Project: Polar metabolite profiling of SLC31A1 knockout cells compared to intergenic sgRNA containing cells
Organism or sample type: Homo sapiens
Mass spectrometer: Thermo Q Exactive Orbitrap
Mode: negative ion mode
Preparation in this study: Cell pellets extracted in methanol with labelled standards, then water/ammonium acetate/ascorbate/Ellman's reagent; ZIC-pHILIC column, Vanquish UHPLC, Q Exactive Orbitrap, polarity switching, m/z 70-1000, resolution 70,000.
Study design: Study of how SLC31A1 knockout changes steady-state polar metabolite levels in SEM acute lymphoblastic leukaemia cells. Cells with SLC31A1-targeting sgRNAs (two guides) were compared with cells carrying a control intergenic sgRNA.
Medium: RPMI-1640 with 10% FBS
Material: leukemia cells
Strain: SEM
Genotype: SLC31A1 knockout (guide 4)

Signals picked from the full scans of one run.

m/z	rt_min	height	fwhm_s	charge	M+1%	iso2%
265.056	10.00	6.1e6	13	1	10	2
193.035	10.00	4.1e6	10	1	8	-
182.010	10.00	3.1e6	16	1	9	-
75.009	10.04	5.2e7	5	1	3	1
503.054	10.04	1.7e7	13	1	18	7
304.061	10.04	4.1e6	12	1	9	-
335.043	10.05	3.0e6	13	1	12	-
391.033	10.07	5.8e6	8	1	12	2
425.003	10.07	2.9e6	9	1	17	6
75.009	10.09	5.6e7	6	1	3	1
191.020	10.09	2.1e7	12	1	7	2
171.006	10.09	1.1e7	9	1	3	-
363.034	10.09	3.9e6	9	1	8	3
426.022	10.11	3.2e6	13	1	15	-
212.020	10.13	9.5e6	13	-	-	-
75.009	10.17	5.3e7	8	-	-	-
141.019	10.17	2.7e6	12	1	8	-
187.025	10.19	4.2e6	10	1	8	-
274.057	10.21	1.1e7	18	1	12	2
222.062	10.25	3.0e6	12	1	8	-
164.056	10.29	2.8e7	17	1	5	1
193.035	10.29	4.2e6	10	-	-	-
320.062	10.29	3.5e6	20	1	26	4
606.075	10.29	3.2e6	13	1	22	7
291.036	10.30	4.1e6	13	1	13	-
147.030	10.32	1.2e7	13	1	6	-
117.019	10.32	1.1e7	9	1	4	-
89.024	10.32	6.5e6	12	1	3	-
261.061	10.32	5.9e6	22	1	12	-
228.051	10.32	3.8e6	12	1	10	-
164.028	10.36	3.0e6	10	-	-	-
277.943	10.40	5.6e6	16	1	7	9
231.051	10.42	1.5e7	9	1	11	1
231.015	10.42	5.0e6	9	1	8	-
157.014	10.46	3.9e6	8	1	6	-
335.062	10.46	3.6e6	14	1	14	4
94.981	10.54	1.1e7	50	-	-	-
281.051	10.54	3.7e6	13	1	9	-
145.014	10.55	6.8e6	10	1	6	-
101.024	10.55	2.5e6	12	-	-	-
422.026	10.59	9.8e6	12	-	-	-
325.078	10.59	6.3e6	13	1	12	3
163.025	10.61	4.9e7	15	-	-	-
207.015	10.61	4.2e7	14	1	8	2
423.022	10.61	3.7e7	10	1	14	4
75.009	10.61	3.2e7	12	1	2	1
415.037	10.61	1.1e7	12	1	13	4
171.030	10.69	5.0e6	12	1	8	-
242.031	10.69	3.8e6	10	1	10	-
205.035	10.69	2.6e6	12	1	10	-
105.019	10.71	1.8e7	14	-	-	-
103.004	10.75	5.9e6	8	1	4	-
245.971	10.75	3.6e6	13	1	7	5
106.023	10.79	2.8e6	5	-	-	-
187.025	10.80	5.1e6	12	1	8	-
175.025	10.84	2.6e6	12	1	11	-
105.019	10.86	1.2e8	16	1	3	1
363.001	10.86	1.0e8	10	1	11	3
362.005	10.86	2.5e7	10	-	-	-
177.004	10.86	1.7e7	15	1	6	2
349.022	10.86	6.2e6	17	-	-	-
396.972	10.86	5.4e6	13	1	13	4
318.015	10.88	2.8e6	9	-	-	-
193.035	10.88	2.5e6	15	1	7	-
133.014	10.90	7.6e7	10	1	4	1
319.012	10.90	1.2e7	9	1	8	3
179.056	10.92	2.0e7	12	1	7	1
115.004	10.92	6.6e6	10	1	4	-
422.038	10.94	6.6e6	10	1	15	4
192.051	10.96	9.5e6	9	1	6	-
505.988	10.98	1.4e7	13	1	12	3
527.957	10.98	2.9e6	14	1	28	17
99.009	10.98	2.6e6	10	1	5	-
170.994	11.00	7.4e6	10	1	7	-
393.067	11.02	3.2e6	13	1	18	-
234.062	11.04	2.9e6	10	1	9	-
119.035	11.07	3.8e6	9	1	4	-
247.046	11.07	3.3e6	10	1	9	14
217.035	11.09	2.3e7	14	1	10	1
198.004	11.09	4.1e6	10	1	9	-
393.012	11.11	3.4e7	22	1	13	4
311.062	11.11	1.2e7	12	1	11	2
392.016	11.11	8.8e6	21	-	-	-
379.033	11.11	4.1e6	18	1	13	-
191.020	11.15	1.2e7	10	1	7	2
261.025	11.17	2.7e6	15	1	13	-
207.015	11.19	6.6e7	16	1	7	2
456.993	11.19	4.6e6	16	1	22	-
415.037	11.19	2.8e6	15	1	15	-
135.030	11.21	3.3e8	15	1	5	1
423.022	11.21	1.7e8	18	1	14	4
422.026	11.21	4.4e7	17	-	-	-
351.038	11.27	3.1e6	25	-	-	-
279.036	11.29	4.1e6	13	1	10	-
273.025	11.30	6.8e6	10	1	13	-
176.020	11.30	3.0e6	10	1	6	-
137.034	11.30	2.8e6	14	-	-	-
275.041	11.30	2.8e6	14	1	13	-
104.035	11.30	2.4e6	10	-	-	-
132.030	11.32	2.4e6	5	-	-	-
309.046	11.36	3.9e6	14	1	14	-
105.019	11.38	2.9e7	8	-	-	-
132.030	11.40	4.0e6	7	-	-	-
175.036	11.40	3.2e6	9	1	5	-
163.025	11.42	1.2e7	9	-	-	-
182.009	11.48	6.2e6	10	1	6	-
249.025	11.48	4.1e6	10	1	8	-
341.073	11.48	3.3e6	10	1	13	4
335.006	11.57	3.9e7	15	1	10	3
334.010	11.57	9.3e6	15	-	-	-
263.021	11.57	3.2e6	16	-	-	-
118.998	11.61	2.2e8	12	1	4	1
246.990	11.61	6.7e7	8	1	7	2
245.994	11.61	1.6e7	8	-	-	-
358.938	11.61	1.0e7	12	1	12	7
72.993	11.61	8.0e6	12	1	2	-
192.981	11.61	2.9e6	10	1	5	-
203.000	11.61	2.5e6	8	1	7	-
159.011	11.61	2.4e6	8	-	-	-
280.961	11.63	8.4e6	10	1	6	3
291.016	11.63	3.5e6	15	1	10	-
149.009	11.65	4.7e6	12	1	4	-
334.046	11.73	2.5e6	21	-	-	-
335.043	11.75	1.0e7	21	1	11	3
88.988	11.79	1.1e7	3	-	-	-
337.022	11.79	5.2e6	7	1	10	3
303.036	11.79	4.0e6	9	1	14	3
221.030	11.79	3.7e6	9	1	8	-
425.038	11.81	8.9e6	8	1	14	-
209.030	11.82	2.3e7	12	1	7	2
427.054	11.82	8.1e6	7	1	15	5
147.030	11.82	2.6e6	24	1	7	-
397.043	11.82	2.5e6	6	1	9	-
165.040	11.84	5.3e7	12	1	5	1
279.036	11.84	3.6e6	9	1	10	-
179.020	11.84	3.6e6	17	1	5	-
307.011	11.86	2.6e7	12	1	9	3
306.015	11.86	6.6e6	12	-	-	-
304.996	11.86	6.1e6	8	1	9	-
89.991	11.86	4.0e6	5	-	-	-
322.971	11.88	4.3e6	12	1	10	4
418.959	11.88	2.5e6	10	1	16	-
88.988	11.92	2.6e8	15	1	2	1
148.955	11.92	2.9e7	14	1	2	3
300.914	11.92	3.6e6	14	-	-	-
220.939	11.94	7.1e7	13	1	4	3
298.917	11.94	5.8e7	14	-	-	-
299.916	11.94	5.6e6	14	1	23	4
226.932	11.94	4.0e6	15	-	-	-
154.947	11.94	3.7e6	15	-	-	-
277.001	11.94	3.1e6	13	1	9	-
221.939	11.94	3.0e6	13	-	-	-
482.961	12.06	3.2e6	13	1	12	-
376.894	12.06	2.8e6	16	1	18	9
191.020	12.08	1.5e7	12	1	8	2
232.046	12.13	8.5e6	14	1	8	2
219.015	12.19	4.2e6	12	1	8	-
221.030	12.35	1.2e7	12	1	8	2
248.041	12.35	1.2e7	12	1	10	2
204.051	12.35	1.2e7	12	1	7	1
118.999	12.39	4.9e6	5	-	-	-
207.015	12.42	2.9e6	16	1	7	-
118.999	12.46	4.2e6	15	-	-	-
249.025	12.48	8.0e6	12	1	9	2
88.988	12.54	1.3e7	17	-	-	-
337.041	12.58	5.6e6	14	1	12	-
319.031	12.64	1.3e7	12	1	13	3
133.014	12.70	2.6e6	8	1	6	-
94.981	12.79	9.3e6	117	-	-	-
197.987	12.81	1.7e8	48	1	7	5
153.997	12.81	7.9e7	45	1	7	4
307.031	12.81	2.2e7	12	1	12	2
123.999	12.81	1.1e7	47	1	7	-
106.996	12.81	6.2e6	44	1	9	7
117.019	12.81	2.8e6	7	1	5	-
129.019	12.91	4.1e6	14	1	6	-
219.015	12.91	2.7e6	12	1	8	-
349.042	12.97	5.1e6	14	1	13	3
337.041	13.03	1.4e7	14	1	12	3
189.004	13.08	1.7e7	12	1	7	1
116.983	13.22	8.6e6	24	1	4	1
271.010	13.34	6.0e6	13	1	11	2
307.031	13.36	1.1e7	27	1	11	2
277.020	13.46	1.5e7	13	1	11	3
159.030	13.46	6.7e6	13	1	7	-
231.015	13.46	6.3e6	13	1	9	2
163.025	13.46	3.7e6	13	1	5	-
94.981	13.52	8.7e6	21	-	-	-
337.042	13.56	1.2e7	14	1	12	3
320.063	13.83	8.7e6	12	1	12	2
302.052	13.83	5.2e6	12	1	13	2
140.983	13.95	5.6e6	12	1	6	-
157.014	14.05	2.8e6	12	1	7	-
94.981	14.20	8.5e6	8	-	-	-
94.981	14.52	8.5e6	19	-	-	-
94.981	14.69	8.0e6	6	-	-	-
94.981	15.29	8.5e6	32	-	-	-
259.010	15.33	2.4e6	13	1	11	2
271.010	15.41	2.0e7	13	1	12	2
275.005	15.53	5.5e6	11	1	10	3
238.892	15.55	2.8e6	17	-	-	-
271.010	15.99	1.1e7	13	1	11	2
94.981	15.99	8.1e6	20	-	-	-
94.981	16.34	7.9e6	18	-	-	-
94.981	16.58	7.4e6	13	-	-	-
94.981	17.11	8.1e6	17	-	-	-
94.981	17.41	8.3e6	12	-	-	-
172.958	17.55	3.6e6	58	-	-	-
94.981	17.73	7.2e6	4	-	-	-
94.981	17.77	6.7e6	16	-	-	-
145.984	18.00	3.0e6	25	-	-	-
100.985	18.02	1.0e7	10	1	2	-
140.978	18.02	4.7e6	10	-	-	-
312.914	18.04	4.8e6	21	-	-	-
738.760	18.06	2.7e6	15	1	16	-
367.882	18.08	1.7e7	17	1	7	-
506.832	18.08	1.6e7	18	1	6	3
824.729	18.08	8.2e6	16	1	11	5
718.764	18.08	5.6e6	16	1	12	-
685.779	18.08	3.1e6	15	1	10	-
632.795	18.08	2.9e6	13	1	12	-
162.960	18.10	1.0e8	24	1	1	1
228.932	18.10	9.3e7	23	1	3	-
400.868	18.10	6.3e7	18	1	5	2
294.904	18.10	4.9e7	22	1	4	2
188.939	18.10	3.5e7	23	1	2	-
122.968	18.10	3.5e7	25	1	1	1
440.861	18.10	2.6e7	18	1	5	3
612.799	18.10	1.4e7	16	1	8	3
166.957	18.10	1.1e7	25	1	3	-
100.985	18.10	1.0e7	18	-	-	-
546.824	18.10	7.7e6	18	1	7	4
140.978	18.10	4.9e6	7	-	-	-
930.694	18.10	3.9e6	15	1	14	-
184.968	18.10	3.4e6	28	1	3	-
559.815	18.10	3.3e6	16	1	9	-
202.953	18.10	3.2e6	23	-	-	-
334.896	18.12	6.0e7	21	-	-	-
268.924	18.12	3.1e7	22	1	3	-
347.886	18.12	2.0e7	17	1	5	-
206.950	18.12	4.3e6	25	1	3	-
665.780	18.12	3.5e6	15	-	-	-
80.012	18.12	3.0e6	30	-	-	-
94.981	18.35	4.9e6	27	-	-	-
310.878	18.41	2.6e6	12	1	4	8
244.906	18.43	3.9e6	13	1	3	7
204.913	18.47	4.5e6	15	1	2	7
178.934	18.47	2.7e6	15	1	1	6
138.942	18.50	2.7e6	19	-	-	-
220.887	18.56	3.9e6	17	1	2	17
116.960	18.58	4.5e6	20	1	1	8
94.981	18.75	4.9e6	19	-	-	-
94.981	18.85	4.9e6	6	-	-	-
94.981	18.93	5.0e6	13	-	-	-
94.981	19.36	5.3e6	18	-	-	-
172.958	19.38	2.4e6	23	-	-	-
94.981	19.60	5.2e6	9	-	-	-
94.981	19.77	5.3e6	11	-	-	-
